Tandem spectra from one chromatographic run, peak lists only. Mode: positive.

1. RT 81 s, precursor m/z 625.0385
strong (>30%): 622.029
medium (5-30%): 540.006 623.032
weak (<5%): 393.970 475.994 477.991 558.016

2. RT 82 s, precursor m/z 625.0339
strong (>30%): 622.029
medium (5-30%): 540.007 623.031
weak (<5%): 393.971 455.988 475.994 477.989 558.017

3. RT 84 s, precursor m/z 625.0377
strong (>30%): 622.028
medium (5-30%): 540.006 623.031
weak (<5%): 393.970 455.988 475.994 477.990 558.016

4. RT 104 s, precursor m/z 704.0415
strong (>30%): 644.011
medium (5-30%): 602.021 622.027 645.012
weak (<5%): 646.011

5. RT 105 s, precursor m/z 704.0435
strong (>30%): 644.011
medium (5-30%): 602.017 645.017 685.973
weak (<5%): 84.961 622.033 646.011

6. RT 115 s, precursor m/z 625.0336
strong (>30%): 622.029
medium (5-30%): 540.006 623.032
weak (<5%): 393.971 455.988 475.995 477.990 558.017

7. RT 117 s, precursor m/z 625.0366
strong (>30%): 622.029
medium (5-30%): 540.007 623.032
weak (<5%): 393.971 455.988 475.994 477.990 558.018

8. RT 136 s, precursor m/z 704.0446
strong (>30%): 644.011
medium (5-30%): 602.022 645.007
weak (<5%): 603.028 622.031 685.983

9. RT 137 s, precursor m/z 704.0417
strong (>30%): 644.010
medium (5-30%): 602.018 622.039 645.012
weak (<5%): 539.021 646.014 685.979

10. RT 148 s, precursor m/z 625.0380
strong (>30%): 622.029
medium (5-30%): 540.007 623.032
weak (<5%): 393.971 455.988 475.993 477.990 558.017

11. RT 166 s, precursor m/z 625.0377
strong (>30%): 622.029
medium (5-30%): 540.006 623.031
weak (<5%): 393.971 455.987 475.995 477.990 558.017

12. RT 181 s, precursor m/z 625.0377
strong (>30%): 622.029
medium (5-30%): 540.007 623.032
weak (<5%): 393.970 455.987 475.993 477.989 558.017

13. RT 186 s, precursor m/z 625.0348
strong (>30%): 622.029
medium (5-30%): 540.006 623.032
weak (<5%): 393.971 455.987 475.994 477.989 558.018

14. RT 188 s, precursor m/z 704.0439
strong (>30%): 644.008
medium (5-30%): 602.021 622.022 645.015 646.014 685.978

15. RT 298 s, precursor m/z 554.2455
strong (>30%): 554.246
medium (5-30%): 536.236
weak (<5%): 148.003 484.252 500.216 518.224 519.227 537.240 538.237

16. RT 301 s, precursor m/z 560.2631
strong (>30%): 560.262
medium (5-30%): 337.251 506.228 524.240 554.246 557.240 558.244
weak (<5%): 242.008 268.963 319.249 504.219 507.229 522.229

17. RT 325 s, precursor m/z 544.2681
strong (>30%): 544.268
medium (5-30%): 508.249 526.256 542.246
weak (<5%): 126.023 209.102 227.178 253.196 279.207 365.181 365.287 464.284 490.302 502.216 505.248 506.229 507.214 519.218 520.239 524.237 525.247 527.260 528.257 538.245 541.248

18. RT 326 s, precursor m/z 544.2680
strong (>30%): 544.268
medium (5-30%): 526.260 542.247
weak (<5%): 166.088 242.008 502.223 505.235 508.252 510.726 524.269 525.249 527.262 538.248 541.256

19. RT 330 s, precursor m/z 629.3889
strong (>30%): 381.316 382.318
medium (5-30%): 141.018 363.307 399.328 400.330 417.333 538.253 557.348
weak (<5%): 109.101 145.103 149.130 157.100 159.029 201.165 213.166 215.177 255.211 256.216 281.226 339.269 383.321 418.340 539.331 558.367 571.263 575.358 593.247

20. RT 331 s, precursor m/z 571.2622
strong (>30%): 571.263
medium (5-30%): 327.236 553.251 569.274
weak (<5%): 250.175 455.298 569.328

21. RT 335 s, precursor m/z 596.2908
strong (>30%): 596.292
medium (5-30%): 578.283 579.289 594.277

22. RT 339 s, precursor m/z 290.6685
strong (>30%): 140.053 250.160
medium (5-30%): 105.069 117.069 120.077 197.073
weak (<5%): 131.002 158.995

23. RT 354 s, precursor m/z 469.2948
strong (>30%): 201.162 339.266 414.301 415.301 454.288
medium (5-30%): 133.101 158.080 161.134 163.152 175.148 199.144 215.177 238.143 252.159 295.247 297.265 321.258 397.277 416.306 452.250 453.245

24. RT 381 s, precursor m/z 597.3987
strong (>30%): 141.018 367.336 368.339
medium (5-30%): 109.099 111.116 135.111 149.134 159.030 161.131 187.149 189.164 201.161 203.181 205.196 215.184 243.215 255.210 257.224 285.258 369.344 385.345

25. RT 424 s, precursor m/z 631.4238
strong (>30%): 317.179 335.189 353.201
medium (5-30%): 318.182 336.192 354.203
weak (<5%): 319.181 337.193 355.202 595.402

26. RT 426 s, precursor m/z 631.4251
strong (>30%): 335.190 353.202
medium (5-30%): 91.055 317.178 318.182 336.195 337.196 354.206 441.375
weak (<5%): 333.139 339.288

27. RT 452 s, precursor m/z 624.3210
strong (>30%): 622.029
medium (5-30%): 540.006
weak (<5%): 393.971 455.987 475.994 477.990 558.017

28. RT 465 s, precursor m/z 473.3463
strong (>30%): 473.348
medium (5-30%): 109.104
weak (<5%): 235.165

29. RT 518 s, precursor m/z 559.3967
strong (>30%): 559.398
medium (5-30%): 173.134 179.178 281.179 326.216 337.233 339.251 361.228 543.404 556.370 557.382
weak (<5%): 95.084 138.903 175.150 245.227 275.127 338.247

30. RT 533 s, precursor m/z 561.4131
strong (>30%): 561.412
medium (5-30%): 337.235 559.131 559.393
weak (<5%): 109.103 281.178 282.176 283.188 338.238 339.248 541.381 543.402 544.404 558.390 559.299

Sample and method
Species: Homo sapiens
Mass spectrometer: maXis
Study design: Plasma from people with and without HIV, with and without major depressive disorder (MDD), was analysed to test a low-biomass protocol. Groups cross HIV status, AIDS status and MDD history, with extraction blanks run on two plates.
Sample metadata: mdd onset: After HIV; material: blood plasma; clinical group: HIV+, Current MDD
Title: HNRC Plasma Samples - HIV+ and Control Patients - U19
